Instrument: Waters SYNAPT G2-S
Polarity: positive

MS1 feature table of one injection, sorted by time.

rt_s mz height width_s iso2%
594 199.148 1.2e2 8 -
595 228.874 1.8e2 31 -
595 190.995 1.6e2 22 -
595 139.963 1.4e2 7 -
595 195.913 1.4e2 7 -
595 164.079 1.3e2 13 -
595 120.958 1.0e2 20 -
596 150.112 2.7e2 34 -
596 228.944 2.3e2 13 -
596 225.130 2.0e2 11 -
596 188.973 1.6e2 8 -
596 185.114 1.6e2 7 -
596 264.912 1.5e2 13 -
596 259.866 1.4e2 7 -
596 265.130 1.2e2 7 -
596 172.992 9.5e1 8 -
596 219.868 9.0e1 7 -
597 184.930 2.6e2 48 -
597 136.931 2.4e2 13 -
597 186.966 2.0e2 7 -
597 318.051 1.5e2 7 -
597 198.958 1.4e2 17 -
599 283.241 1.8e2 18 -
599 229.234 1.3e2 18 -
600 173.132 3.0e2 26 -
600 251.121 3.0e2 8 -
600 283.032 2.6e2 7 -
600 221.131 1.4e2 7 -
600 134.060 1.2e2 7 -
600 203.144 1.2e2 7 -
601 170.924 2.1e2 18 -
601 284.894 1.8e2 13 -
601 275.888 1.8e2 22 -
601 241.884 1.8e2 11 -
601 258.862 1.7e2 20 -
601 230.956 1.7e2 7 -
601 130.981 1.5e2 51 -
601 152.979 1.3e2 8 -
601 159.013 1.3e2 22 -
602 156.961 3.3e2 34 -
